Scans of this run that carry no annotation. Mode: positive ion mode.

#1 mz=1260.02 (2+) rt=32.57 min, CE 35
1760.63  17
1689.68  16
1593.53  23
1592.44  48
1529.74  13
1477.44  30
1459.56  32
1349.62  23
1298.52  16
1241.41  53
1238.44  14
1223.75  17
1220.57  15
1169.62  56
1041.45  84
927.37  17
926.43  100
714.41  19

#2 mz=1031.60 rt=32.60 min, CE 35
1014.66  22
1013.63  100
1012.92  72
1010.77  23
1007.66  10
1002.27  9
1001.45  11
1000.66  13
995.38  26
993.03  10
988.47  9
986.55  12
967.91  10
917.54  9
867.39  9
736.09  10
653.33  15
575.17  9

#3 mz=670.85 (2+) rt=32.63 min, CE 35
897.64  10
662.52  15
661.79  24
654.12  9
653.00  57
652.05  46
651.07  10
650.15  12
634.97  14
634.01  14
624.93  8
598.57  21
577.01  10
556.51  14
501.25  9
484.23  9
457.75  29
364.86  100

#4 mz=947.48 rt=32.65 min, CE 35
938.42  8
930.44  49
929.45  100
928.58  20
919.09  7
917.06  6
912.01  5
911.03  13
902.66  5
901.68  6
900.73  5
856.47  19
832.86  7
791.39  7
703.52  6
590.54  6
519.32  7
502.25  9

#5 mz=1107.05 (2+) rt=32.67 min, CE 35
1424.45  24
1311.59  86
1310.49  27
1196.85  34
1195.60  16
1089.50  94
1088.48  100
1087.62  27
1086.51  29
1082.87  30
1081.62  34
1070.88  43
1063.40  23
1056.73  19
1017.62  19
902.58  45
866.57  19
789.31  19

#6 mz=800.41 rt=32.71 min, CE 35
783.41  100
782.54  95
781.93  94
781.24  46
770.16  19
763.88  43
756.40  16
755.59  14
753.83  19
740.52  33
709.49  51
686.51  17
685.74  33
599.20  14
573.22  20
519.37  37
502.27  46
459.43  22

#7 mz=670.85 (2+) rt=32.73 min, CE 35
663.03  13
662.15  37
656.23  10
654.34  15
653.39  43
652.73  48
651.89  9
650.87  11
634.86  19
626.07  10
624.84  10
598.51  16
576.92  10
556.82  13
458.45  12
457.85  26
365.91  9
364.99  100

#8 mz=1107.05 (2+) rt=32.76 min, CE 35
1755.86  14
1654.83  14
1488.79  14
1424.85  29
1311.60  33
1310.64  24
1196.61  25
1195.60  12
1089.52  52
1088.40  100
1087.05  17
1070.08  23
1062.47  17
1017.63  42
1010.85  13
992.47  16
902.55  17
884.34  13

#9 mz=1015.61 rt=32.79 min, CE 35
998.54  23
997.51  100
996.72  56
995.65  14
994.34  12
992.98  15
985.44  15
983.97  19
980.56  19
978.87  28
976.88  13
971.56  15
969.11  16
954.22  13
917.88  12
901.58  13
900.84  26
637.50  22

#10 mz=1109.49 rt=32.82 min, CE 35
1092.50  96
1091.43  65
1090.54  49
1088.77  11
1087.49  14
1086.74  11
1072.62  15
1044.44  12
994.41  100
963.36  18
946.29  15
923.53  22
905.20  18
794.45  55
723.40  39
720.37  13
648.23  11
537.28  41

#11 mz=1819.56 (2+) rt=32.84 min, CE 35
1897.36  40
1874.87  100
1797.32  71
1796.52  50
1785.49  44
1779.07  79
1775.71  99
1746.08  48
1744.72  37
1734.43  89
1713.43  62
1680.37  50
1488.34  41
1469.52  70
1444.78  34
1204.59  29
855.25  35
691.39  31

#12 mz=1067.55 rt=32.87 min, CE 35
1050.52  34
1049.66  100
1048.91  75
1045.05  23
1039.58  11
1036.68  20
1031.51  19
1030.67  13
1028.46  11
1023.38  18
1021.81  12
1017.22  14
952.75  22
944.82  11
937.80  10
921.42  24
853.53  26
850.75  15

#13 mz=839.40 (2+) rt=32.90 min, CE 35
968.50  14
823.86  17
821.62  82
820.77  100
819.49  29
818.43  11
812.63  11
808.94  14
804.10  13
803.03  21
802.37  15
796.33  11
795.04  15
793.86  13
792.87  17
724.81  24
709.26  14
697.46  11

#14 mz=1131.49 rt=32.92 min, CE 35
1114.49  45
1113.46  95
1112.50  42
1110.31  22
1109.40  45
1104.55  14
1100.10  13
1095.48  22
1094.55  18
1090.72  12
1058.33  17
1016.47  35
1003.51  100
1002.91  23
985.43  17
888.49  21
816.58  18
688.42  15

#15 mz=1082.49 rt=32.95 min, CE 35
1065.57  31
1064.48  100
1063.48  98
1055.18  12
1052.38  31
1051.44  25
1048.73  29
1047.08  16
1045.71  34
1037.36  12
1033.81  12
1031.61  12
1020.62  12
1017.58  16
1016.49  47
968.45  11
967.57  15
642.56  13

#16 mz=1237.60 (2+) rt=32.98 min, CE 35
1568.87  24
1567.80  42
1466.71  9
1368.81  39
1367.65  100
1280.65  11
1220.04  10
1219.34  18
1205.77  17
1182.69  14
1181.51  36
1107.41  21
1090.56  14
1089.51  23
1080.60  17
993.45  10
907.39  9
692.40  19

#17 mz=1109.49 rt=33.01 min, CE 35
1092.53  91
1091.41  100
1090.50  72
1087.74  17
1086.88  19
1078.46  18
1048.74  16
1036.25  15
994.53  72
963.75  15
963.13  17
946.30  36
928.43  15
923.56  17
816.64  17
794.40  70
723.50  39
537.35  50

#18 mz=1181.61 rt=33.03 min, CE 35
1164.66  26
1163.65  100
1162.91  50
1160.81  13
1152.88  11
1147.29  16
1145.70  24
1144.75  14
1137.56  17
1136.66  13
1115.51  19
999.29  11
930.47  10
877.55  18
841.40  10
805.22  18
692.37  29
654.54  10

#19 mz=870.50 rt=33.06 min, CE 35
860.70  15
853.26  16
852.58  77
851.89  100
850.98  25
849.94  13
842.47  12
834.03  27
826.57  19
825.93  11
823.85  18
816.17  10
776.86  12
756.29  18
755.44  18
468.35  10
450.27  12
381.06  10

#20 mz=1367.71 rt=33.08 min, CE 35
1350.04  23
1349.24  100
1348.27  19
1339.86  30
1337.67  11
1332.40  11
1331.63  14
1330.85  10
1323.87  20
1320.36  11
1268.63  11
1181.53  16
1140.61  12
1063.14  12
1009.45  13
993.32  11
805.62  13
692.48  19

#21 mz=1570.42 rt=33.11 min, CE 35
1552.75  42
1552.10  89
1545.82  54
1542.89  78
1534.77  100
1529.15  55
1521.84  50
1517.20  62
1489.00  48
1474.85  34
1449.71  68
1444.67  84
1431.35  38
1425.70  45
1412.04  52
1364.67  47
830.67  41
554.52  36

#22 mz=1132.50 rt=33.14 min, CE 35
1115.59  26
1114.50  100
1113.49  11
1102.57  37
1097.62  15
1096.59  22
1084.55  17
1079.56  5
1067.62  11
1066.61  6
1017.50  4
1016.51  4
1004.58  6
1003.43  9
958.53  11
941.56  5
688.38  4
610.23  5

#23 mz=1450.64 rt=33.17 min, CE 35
1433.66  32
1432.65  100
1420.62  27
1415.62  21
1414.59  20
1402.64  13
1397.70  3
1396.65  2
1390.53  4
1384.76  4
1372.74  3
1336.83  8
1279.55  3
1258.27  3
1132.64  3
1045.62  6
958.59  7
941.54  3

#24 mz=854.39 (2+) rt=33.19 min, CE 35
1393.61  14
1336.62  16
1279.59  21
1132.53  100
1045.56  55
993.44  17
958.51  68
901.47  29
844.49  19
836.41  50
827.64  13
782.33  30
725.96  34
697.41  66
645.26  15
610.29  41
558.36  25
553.36  14

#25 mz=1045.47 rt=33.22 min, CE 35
1028.44  35
1027.49  100
1026.84  13
1015.54  39
1011.51  6
1010.56  17
1009.47  20
997.47  16
901.54  9
766.45  6
748.47  6
697.40  4
680.34  4
610.23  5
601.32  5
593.32  5
532.28  4
418.14  5

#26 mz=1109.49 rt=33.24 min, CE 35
1092.53  52
1091.36  100
1090.44  41
1087.22  19
1086.30  10
1077.48  9
1073.43  11
1072.45  14
1064.46  11
994.39  62
963.39  31
946.45  15
794.55  41
723.54  30
720.46  9
706.33  9
537.46  25
390.33  14

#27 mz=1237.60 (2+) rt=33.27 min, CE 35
1764.94  15
1568.92  10
1567.94  36
1466.65  11
1368.72  21
1367.69  100
1280.59  11
1220.70  18
1219.41  40
1207.28  10
1205.55  16
1201.50  17
1194.51  10
1181.57  23
1107.50  19
1089.53  24
1080.54  11
692.34  12

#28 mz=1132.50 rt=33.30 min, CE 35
1115.56  23
1114.52  100
1102.50  38
1098.56  3
1097.48  14
1096.48  19
1084.57  19
1079.60  4
1072.34  4
1067.42  8
1066.44  4
1027.47  3
1003.51  4
958.58  8
941.60  4
901.56  3
853.32  4
688.26  3

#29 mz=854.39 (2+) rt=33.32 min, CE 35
1336.67  14
1279.61  25
1132.56  100
1045.54  64
993.49  18
958.48  70
901.50  29
844.48  17
836.41  60
835.58  16
782.52  40
725.95  30
697.44  59
696.82  16
645.41  17
610.42  37
558.35  26
553.32  15

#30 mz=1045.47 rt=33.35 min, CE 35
1028.54  30
1027.48  100
1015.43  35
1011.45  5
1010.50  15
1009.42  21
997.54  14
992.39  4
901.55  11
835.36  4
766.49  5
748.29  7
680.51  5
619.41  4
610.38  5
601.22  4
593.31  4
514.14  3

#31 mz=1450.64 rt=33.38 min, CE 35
1433.65  28
1432.61  100
1420.65  34
1415.56  21
1414.58  20
1402.58  10
1397.71  3
1396.79  3
1390.67  4
1384.68  4
1372.56  3
1336.68  11
1132.51  4
1045.54  6
958.40  7
901.64  3
679.33  3
610.33  4

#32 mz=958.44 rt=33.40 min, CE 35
941.47  67
940.57  100
939.92  21
928.49  18
923.52  20
922.43  23
910.50  13
844.51  5
766.23  6
748.35  4
697.49  5
679.25  9
661.32  8
610.24  6
532.29  8
514.25  9
496.37  5
418.18  5

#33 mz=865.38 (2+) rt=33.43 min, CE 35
1573.64  11
1556.73  8
1555.61  12
856.67  86
850.68  69
849.70  10
848.50  15
847.70  100
846.62  46
841.70  43
840.61  11
838.64  12
835.25  11
833.21  25
832.31  12
829.29  12
828.27  14
793.75  15

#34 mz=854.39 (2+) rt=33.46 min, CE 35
1393.70  14
1336.59  15
1279.58  21
1132.54  100
1045.57  60
993.42  15
958.47  64
901.51  28
844.52  18
836.41  58
835.63  27
782.69  32
725.84  24
697.43  61
645.30  15
610.33  35
558.27  25
553.30  14

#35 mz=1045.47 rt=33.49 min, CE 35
1028.54  34
1027.58  100
1026.83  30
1015.42  50
1011.46  8
1010.50  20
1009.54  22
997.52  15
992.38  6
901.29  12
884.60  5
766.33  8
748.32  6
697.32  5
610.37  6
601.25  7
593.31  5
514.32  6

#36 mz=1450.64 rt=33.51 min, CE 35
1433.68  37
1432.69  100
1420.75  24
1415.62  24
1414.59  23
1408.62  4
1402.78  15
1397.64  5
1390.50  4
1384.59  4
1336.55  11
1318.61  3
1045.57  7
958.44  8
941.56  3
901.46  3
823.39  3
679.44  3

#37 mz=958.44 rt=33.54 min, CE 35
941.51  71
940.56  100
939.88  38
928.54  22
923.43  22
922.54  17
911.65  6
910.37  12
748.43  6
697.40  6
680.40  5
679.27  11
661.34  8
610.33  5
593.46  5
532.25  7
514.25  7
496.18  6

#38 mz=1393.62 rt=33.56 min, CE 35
1376.59  32
1375.62  100
1374.64  10
1363.69  24
1363.02  4
1358.57  12
1357.61  16
1346.61  5
1345.53  11
1335.37  3
1328.02  3
1315.67  4
1279.60  5
1132.58  4
958.55  4
941.47  3
844.19  3
766.32  6

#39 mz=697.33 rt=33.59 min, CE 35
688.08  7
680.38  44
679.26  100
678.33  14
676.85  6
667.35  19
663.46  9
662.26  18
661.13  18
653.09  9
651.15  7
649.37  7
604.12  5
602.88  7
583.02  7
488.12  11
487.27  6
418.21  9

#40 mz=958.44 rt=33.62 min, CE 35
941.45  59
940.48  100
939.48  17
935.98  5
928.53  14
927.70  4
923.46  14
922.56  14
921.95  5
910.35  13
844.24  6
766.45  5
748.44  5
697.37  6
679.33  10
661.34  8
610.50  5
532.32  5

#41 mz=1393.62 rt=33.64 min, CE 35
1376.67  36
1375.69  100
1374.93  22
1363.83  28
1363.16  4
1358.68  16
1357.65  23
1351.67  3
1345.68  15
1339.77  3
1333.66  4
1327.60  9
1279.46  6
1132.61  4
1114.56  7
1045.72  5
958.52  7
901.47  4

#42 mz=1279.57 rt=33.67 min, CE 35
1262.68  24
1261.66  100
1260.89  28
1249.63  29
1249.01  4
1244.48  7
1243.58  24
1242.61  5
1237.60  4
1232.67  4
1231.59  14
1226.66  4
1214.22  8
1045.59  9
1027.42  4
958.48  4
901.45  4
680.50  4

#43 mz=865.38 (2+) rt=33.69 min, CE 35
1555.87  9
856.76  100
856.08  13
851.49  9
850.66  52
848.24  73
847.36  83
844.57  11
842.12  34
841.44  18
838.79  11
835.72  16
833.47  24
832.84  10
829.46  18
826.22  13
793.67  13
751.60  11

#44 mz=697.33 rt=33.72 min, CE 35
687.71  14
680.35  57
679.52  100
678.85  70
677.09  9
667.50  20
666.88  9
663.41  12
662.29  27
661.23  24
653.08  11
582.90  17
560.78  10
553.22  9
488.14  16
487.48  9
418.20  9
392.35  9

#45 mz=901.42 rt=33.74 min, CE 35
891.41  6
885.75  19
884.56  27
883.38  100
882.36  21
881.70  7
877.63  6
876.61  19
871.28  17
870.30  10
867.51  6
866.35  17
865.07  16
861.70  6
859.45  6
855.10  6
853.31  15
786.75  8

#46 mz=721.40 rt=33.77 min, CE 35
704.50  100
703.62  98
702.85  30
691.44  14
687.41  49
686.42  60
685.25  9
669.41  14
668.43  8
529.33  8
458.11  12
446.34  12
441.31  8
429.29  20
363.07  15
345.22  25
328.14  9
276.07  21

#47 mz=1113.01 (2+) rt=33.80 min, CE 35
1657.86  32
1656.82  64
1494.73  31
1493.69  65
1406.67  40
1320.61  53
1319.82  50
1233.67  41
1232.65  100
1095.68  42
1095.08  37
1020.61  36
975.43  30
962.26  30
906.55  37
905.60  65
732.34  40
721.49  35

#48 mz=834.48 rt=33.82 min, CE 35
824.39  6
818.52  10
817.51  56
816.44  100
815.54  28
814.07  8
811.82  8
804.63  14
803.74  6
800.51  7
799.53  8
798.71  6
798.07  8
797.40  7
719.75  8
557.37  7
476.13  7
458.29  7

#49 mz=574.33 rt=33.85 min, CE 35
564.87  2
557.33  68
556.27  100
540.42  2
539.26  6
538.28  7
530.92  2
529.85  4
496.26  4
382.31  2

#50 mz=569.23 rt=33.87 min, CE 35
569.01  3
551.25  100
550.29  8
548.91  4
541.17  23
539.11  3
534.20  3
533.21  19
526.20  3
525.11  3
524.39  5
523.34  10
505.26  2
475.01  3
440.25  5
422.16  7
267.02  3
249.13  3

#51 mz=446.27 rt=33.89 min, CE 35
429.23  96
428.18  100
427.55  28
418.27  13
417.53  10
416.27  20
412.36  10
411.31  36
410.41  14
402.98  13
402.11  14
381.25  11
325.02  11
271.99  13
229.13  39
201.16  18
175.13  53
173.14  10

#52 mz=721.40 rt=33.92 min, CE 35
704.42  96
703.47  100
702.71  31
691.38  21
687.44  43
686.44  52
685.80  9
684.98  9
677.15  10
668.64  8
606.87  10
458.18  14
446.38  9
429.29  17
363.28  13
345.17  28
328.08  8
276.16  16

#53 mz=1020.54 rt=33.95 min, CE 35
1003.60  24
1002.50  30
1001.79  11
1001.13  8
905.58  38
888.45  10
870.50  20
852.34  45
820.52  100
819.84  8
803.36  9
757.32  11
739.26  16
688.24  21
670.30  55
571.09  10
488.14  10
389.19  15

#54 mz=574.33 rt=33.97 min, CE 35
566.03  3
565.10  3
557.35  65
556.31  100
555.17  7
553.80  4
546.07  3
540.17  2
539.12  7
538.16  10
532.62  2
531.10  5
530.12  4
529.23  3
528.11  2
496.36  5
480.96  4
459.87  4

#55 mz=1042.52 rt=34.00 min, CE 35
1025.58  100
1024.62  16
1023.46  4
1014.75  2
1012.77  3
1007.59  2
953.51  4
928.57  5
927.65  3
910.49  4
882.40  8

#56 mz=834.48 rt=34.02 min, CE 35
818.80  9
817.51  38
816.76  61
816.00  100
815.06  18
813.89  12
806.76  15
805.45  9
804.53  12
798.92  15
797.77  29
789.85  12
787.79  9
770.16  10
739.93  11
719.87  19
711.74  10
697.80  8

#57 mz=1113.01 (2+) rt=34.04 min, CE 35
1656.78  47
1494.91  28
1493.81  37
1407.82  23
1406.73  31
1320.41  41
1319.47  23
1233.73  28
1232.58  70
1096.49  32
1095.40  100
1094.66  38
1020.51  28
962.22  24
906.54  31
905.46  49
732.26  31
721.51  26

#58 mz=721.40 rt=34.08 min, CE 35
704.38  68
703.16  100
691.38  12
690.29  7
687.48  22
686.44  25
684.95  10
682.93  6
677.30  8
676.21  8
628.01  7
626.93  7
607.16  6
458.34  7
429.35  12
363.31  8
345.22  17
276.01  13

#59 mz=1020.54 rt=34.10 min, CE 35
1003.57  17
1002.54  42
1001.55  23
993.11  7
905.62  41
905.01  14
888.40  12
870.38  23
852.38  45
820.41  100
803.53  9
757.44  10
739.25  17
688.45  23
670.26  53
571.11  12
488.12  10
389.28  10

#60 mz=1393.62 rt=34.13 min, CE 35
1376.67  35
1375.61  100
1374.55  28
1364.45  5
1363.62  25
1358.59  19
1357.58  26
1356.44  13
1346.59  8
1345.64  15
1344.83  5
1340.72  7
1339.69  5
1327.79  7
1279.71  7
1132.56  5
1114.58  5
958.36  5

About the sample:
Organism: Homo sapiens
Acquired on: Thermo LTQ XL
Preparation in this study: Sweat pooled, frozen, lyophilized; SDS-PAGE in 2 gels (175 ug peptides or 2 ug protein), slices excised, in-gel digested, reversed-phase nanoLC-MS/MS (Easy-Spray PepMap) on LTQ XL.
Treatment: exercise on treadmill
Fraction: gel slice 2
Material: sweat
Method: gel loaded with 175ug_Peptide
Study: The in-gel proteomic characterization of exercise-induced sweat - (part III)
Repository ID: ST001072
